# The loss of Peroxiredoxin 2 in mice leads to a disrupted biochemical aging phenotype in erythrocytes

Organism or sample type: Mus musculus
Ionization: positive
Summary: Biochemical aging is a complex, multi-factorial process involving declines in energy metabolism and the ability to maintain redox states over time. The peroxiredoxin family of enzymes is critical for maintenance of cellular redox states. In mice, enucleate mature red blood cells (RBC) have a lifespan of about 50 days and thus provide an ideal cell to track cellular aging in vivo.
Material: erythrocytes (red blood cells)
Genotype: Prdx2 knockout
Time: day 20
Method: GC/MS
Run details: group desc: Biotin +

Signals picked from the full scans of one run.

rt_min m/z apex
12.06 132.2 7.2e4
12.06 98.1 7.1e4
12.07 72.2 1.4e5
12.07 96.3 1.1e5
12.07 133.2 7.5e4
12.07 57.2 6.9e4
12.07 267.1 6.5e4
12.08 76.0 6.8e4
12.08 146.8 1.3e5
12.08 96.1 1.1e5
12.13 299.2 1.1e5
12.14 206.5 1.4e5
12.15 221.2 6.5e4
12.15 133.2 1.1e5
12.15 59.1 7.7e4
12.15 201.1 7.6e4
12.15 340.9 2.9e5
12.15 55.1 2.9e5
12.15 72.3 2.7e5
12.15 131.1 2.4e5
12.15 69.1 2.3e5
12.15 57.1 1.9e5
12.15 144.5 1.6e5
12.15 56.1 1.4e5
12.15 133.0 1.4e5
12.15 130.1 1.2e5
12.15 67.0 1.0e5
12.15 95.1 1.0e5
12.15 70.2 8.9e4
12.15 68.3 8.8e4
12.15 71.2 8.8e4
12.15 115.1 8.2e4
12.15 297.4 8.1e4
12.15 96.3 8.1e4
12.15 128.2 6.7e4
12.15 83.1 6.7e4
12.16 117.8 1.2e5
12.16 97.1 9.5e4
12.16 115.9 8.7e4
12.16 116.3 8.0e4
12.18 209.2 8.0e4
12.18 148.1 7.6e4
12.18 217.1 7.5e4
12.18 192.0 7.1e4
12.20 149.2 6.7e4
12.20 77.2 6.5e4
12.24 221.2 9.2e4
12.24 163.1 6.6e4
12.25 192.9 8.7e4
12.25 77.1 8.4e4
12.26 282.2 6.5e4
12.28 341.3 7.9e4
12.28 132.7 6.6e4
12.30 281.5 7.7e4
12.33 209.1 9.1e4
12.35 146.2 7.1e4
12.35 177.1 6.5e4
12.35 190.9 7.8e4
12.36 204.2 1.4e5
12.37 92.9 1.0e5
12.37 193.1 9.1e4
12.37 117.1 8.2e4
12.38 290.3 8.4e4
12.38 133.1 9.5e4
12.38 74.6 6.6e4
12.40 281.3 8.7e4
12.40 101.1 9.3e4
12.40 129.2 6.5e4
12.41 90.5 2.0e5
12.41 72.4 1.7e5
12.41 56.2 1.3e5
12.41 301.2 1.3e5
12.41 78.0 1.2e5
12.41 85.2 1.2e5
12.41 106.0 8.2e4
12.41 55.2 3.0e5
12.41 105.1 2.6e5
12.41 104.1 2.4e5
12.41 71.2 2.4e5
12.41 89.9 1.8e5
12.41 69.1 1.5e5
12.41 77.1 1.3e5
12.41 65.1 1.2e5
12.41 117.0 1.1e5
12.41 78.2 8.7e4
12.41 134.4 8.3e4
12.41 83.1 8.3e4
12.41 79.0 8.0e4
12.41 70.1 7.9e4
12.41 68.3 6.9e4
12.41 95.1 6.6e4
12.42 119.1 1.5e5
12.45 208.1 1.6e5
12.45 299.2 8.9e4
12.46 91.1 6.9e4
12.47 148.5 6.6e4
12.47 281.2 1.8e5
12.47 355.0 1.5e5
12.47 282.1 1.0e5
12.48 221.2 2.3e5
12.48 280.8 1.8e5
12.48 72.2 1.3e5
12.48 148.2 8.8e4
12.48 295.1 6.7e4
12.49 211.2 6.6e4
12.50 117.1 7.0e4
12.50 133.1 8.5e4
12.51 299.2 1.0e5
12.51 206.2 9.8e4
12.51 132.6 9.9e4
12.51 205.2 7.7e4
12.51 217.2 9.6e4
12.51 204.4 6.6e4
12.53 299.0 1.0e5
12.55 280.8 8.3e4
12.57 56.3 1.1e5
12.57 68.2 9.3e4
12.57 149.2 7.9e4
12.57 265.1 6.5e4
12.58 69.1 1.5e5
12.58 97.1 1.3e5
12.58 98.1 1.1e5
12.58 96.1 9.5e4
12.58 57.2 8.8e4
12.58 56.1 8.2e4
12.58 66.8 7.3e4
12.58 83.4 8.2e4
12.59 206.6 2.2e5
12.59 55.2 1.9e5
12.59 117.1 1.8e5
12.59 91.1 1.8e5
12.59 80.1 1.5e5
12.59 77.0 1.5e5
12.59 95.1 1.3e5
12.59 119.0 1.1e5
12.59 133.1 9.5e4
12.59 150.2 8.9e4
12.59 120.2 7.6e4
12.60 67.1 3.1e5
12.60 79.0 2.8e5
12.60 93.1 1.8e5
12.60 78.2 1.5e5
12.60 129.1 1.2e5
12.60 54.3 1.1e5
12.60 105.2 1.1e5
12.60 81.1 9.5e4
12.60 299.3 8.9e4
12.60 92.1 8.6e4
12.60 94.1 8.0e4
12.60 106.3 6.7e4
12.60 116.4 6.6e4
12.60 66.0 6.6e4
12.60 132.1 6.4e4
12.60 133.5 7.4e4
12.60 282.2 7.4e4
12.63 133.1 1.4e5
12.64 299.0 8.8e4
12.65 60.2 8.5e4
12.65 56.1 3.1e5
12.65 57.1 1.8e5
12.65 285.2 1.3e5
12.65 129.2 1.1e5
12.65 71.0 8.1e4
12.65 97.1 7.5e4
12.65 67.1 7.3e4
12.65 267.1 7.0e4
12.65 79.1 6.6e4
12.66 55.1 1.8e5
12.66 281.1 1.5e5
12.67 290.2 1.5e5
12.67 246.1 9.0e4
12.68 95.1 7.7e4
12.68 96.0 7.5e4
12.69 72.4 1.3e5
12.69 74.1 1.1e5
12.69 221.2 8.7e4
12.70 103.1 6.8e4
12.71 299.2 1.5e5
12.71 318.3 1.1e5
12.71 130.3 6.7e4
12.72 281.1 1.8e5
12.72 146.5 1.4e5
12.72 191.4 8.0e4
12.73 67.2 6.5e4
12.74 96.1 8.6e4
12.75 132.9 7.0e4
12.75 146.5 7.5e4
12.76 206.4 1.2e5
12.76 72.3 1.0e5
12.78 145.9 7.3e4
12.85 206.4 1.4e5
12.86 245.4 6.6e4
12.86 193.1 6.4e4
12.88 341.1 8.0e4
12.88 205.3 7.0e4
12.88 282.1 9.0e4
12.89 221.2 2.5e5
12.89 355.2 1.9e5
12.89 72.4 1.5e5
12.89 429.0 1.2e5
12.89 295.1 1.0e5
12.89 222.2 6.9e4
12.89 146.1 6.6e4
12.89 223.2 7.3e4
12.89 131.1 6.6e4
12.90 148.6 7.0e4
12.91 206.6 1.9e5
12.91 325.1 7.1e4
12.92 204.8 7.5e4
12.92 191.0 1.8e5
12.92 145.8 7.9e4
12.92 282.2 7.3e4
12.93 77.3 7.6e4
12.97 204.4 8.8e4
12.98 69.1 6.8e4
12.98 96.1 8.8e4
13.00 77.0 7.4e4
13.01 280.7 1.1e5
13.02 205.1 7.5e4
13.03 267.1 7.9e4
13.03 148.2 7.2e4
13.05 299.2 1.1e5
13.06 329.3 7.0e4
13.06 267.1 6.8e4
13.07 71.1 3.0e5
13.07 90.1 2.7e5
13.07 69.1 2.3e5
13.07 117.0 1.0e5
13.07 106.1 1.0e5
13.07 65.1 7.9e4
13.07 102.9 7.7e4
13.07 129.1 6.7e4
13.07 85.2 6.4e4
13.07 105.0 3.2e5
13.07 78.0 1.3e5
13.07 119.1 1.3e5
13.07 134.2 1.2e5
13.07 56.2 1.2e5
13.07 79.1 9.1e4
13.07 132.1 9.1e4
13.07 70.1 8.5e4
13.07 89.3 8.5e4
13.07 118.2 7.8e4
13.07 83.3 7.6e4
13.07 84.2 7.6e4
13.07 206.2 1.2e5
13.07 197.3 7.2e4
13.08 95.1 6.5e4
13.08 145.2 6.4e4
13.08 221.2 8.2e4
13.08 96.1 7.8e4
13.08 193.2 7.4e4
13.09 205.8 9.0e4
13.10 281.1 2.0e5
13.10 372.2 1.2e5
13.10 374.4 9.3e4
13.10 265.2 7.2e4
13.12 149.1 2.1e5
13.12 70.1 6.7e4
13.12 341.1 1.1e5
13.12 148.2 9.1e4
13.12 205.1 6.6e4
13.14 299.2 1.1e5
13.14 193.1 8.6e4
13.14 117.2 7.2e4
13.15 72.6 2.1e5
13.15 146.8 1.5e5
13.15 204.4 7.4e4
13.16 326.3 6.5e4
13.17 79.1 1.1e5
13.17 72.1 7.8e4
13.17 67.1 7.6e4
13.17 105.0 7.0e4
13.17 76.9 8.5e4
13.17 267.1 7.9e4
13.19 205.4 7.6e4
13.19 92.6 7.3e4
13.20 281.3 1.8e5
13.20 95.1 6.7e4
13.20 311.5 6.6e4
13.22 191.2 1.3e5
13.23 315.0 9.9e4
13.23 59.2 7.5e4
13.24 74.2 1.0e5
13.25 428.9 9.2e4
13.26 355.2 1.6e5
13.26 295.1 9.2e4
13.26 221.2 1.8e5
13.26 341.0 1.2e5
13.26 220.7 1.1e5
13.26 429.2 9.9e4
13.26 147.9 8.7e4
13.28 342.1 6.7e4
13.29 96.1 8.7e4
13.31 205.0 6.7e4
13.33 131.1 9.1e4
13.33 132.8 7.9e4
13.33 93.0 7.8e4
13.33 327.1 6.8e4
13.34 147.8 8.4e4
13.34 129.1 8.0e4
13.34 149.2 7.3e4
13.34 117.1 7.3e4
13.35 341.3 1.0e5
13.35 96.3 9.2e4
13.35 206.3 1.6e5
13.36 299.2 1.1e5
13.36 179.2 6.8e4
13.36 71.0 6.5e4
13.37 72.3 1.7e5
13.38 283.2 8.0e4
13.38 342.0 7.5e4
13.38 117.1 6.6e4
13.39 93.1 7.2e4
13.39 429.3 7.4e4
13.41 96.1 1.1e5
13.41 205.3 7.8e4
13.42 72.2 1.2e5
13.42 299.2 9.7e4
13.42 311.3 2.0e5
13.43 72.5 1.8e5
13.44 355.1 8.7e4
13.44 221.2 1.2e5
13.46 205.8 9.4e4
13.46 129.2 6.6e4
13.47 74.1 1.1e5
13.47 429.0 7.7e4
13.47 149.1 7.3e4
13.47 265.0 6.6e4
13.48 209.1 1.5e5
13.48 67.2 7.2e4
13.49 206.3 1.5e5
13.49 205.2 7.0e4
13.49 72.3 1.2e5
13.49 354.9 6.9e4
13.50 96.3 6.9e4
13.50 325.0 7.6e4
13.51 342.1 7.1e4
13.52 149.2 6.8e4
13.53 204.2 6.6e4
13.53 221.4 6.6e4
13.54 177.2 6.9e4
13.56 205.9 1.1e5
13.57 205.4 7.4e4
13.58 342.2 1.1e5
13.58 93.1 8.5e4
13.59 341.1 1.5e5
13.59 208.9 9.6e4
13.59 96.3 7.9e4
13.59 221.1 2.1e5
13.59 429.1 1.7e5
13.59 355.2 1.2e5
13.59 280.3 7.7e4
13.60 282.2 1.3e5
13.60 72.4 1.2e5
13.60 430.1 9.8e4
13.60 299.1 9.4e4
13.60 148.1 9.1e4
13.61 203.3 8.6e4
13.62 72.2 1.5e5
13.63 205.1 7.2e4
13.63 415.2 6.9e4
13.64 280.5 8.4e4
13.64 265.1 6.9e4
13.64 135.2 6.8e4
13.65 355.1 8.7e4
13.65 132.8 8.1e4
13.66 96.1 1.1e5
13.66 148.9 6.6e4
13.67 280.3 7.2e4
13.67 131.0 6.7e4
13.68 134.2 7.3e4
13.68 429.2 1.3e5
13.69 206.4 1.6e5
13.69 149.2 6.6e4
13.70 148.1 9.6e4
13.70 315.0 9.0e4
13.70 377.2 8.1e4
13.70 205.8 7.6e4
13.70 325.1 6.4e4
13.70 327.0 1.0e5
13.70 343.0 7.5e4
13.72 117.1 9.4e4
13.72 96.7 7.2e4
13.73 355.4 7.9e4
13.74 340.5 1.0e5
13.74 192.1 9.6e4
13.74 132.7 7.2e4
13.74 131.7 7.1e4
13.76 205.2 8.1e4
13.76 311.4 7.6e4
13.76 221.2 1.3e5
13.77 177.0 7.0e4
13.78 96.0 9.9e4
13.78 146.0 6.9e4
13.79 205.6 8.8e4
13.79 135.3 7.3e4
13.81 343.1 6.7e4
13.81 299.2 9.0e4
13.82 177.1 8.1e4
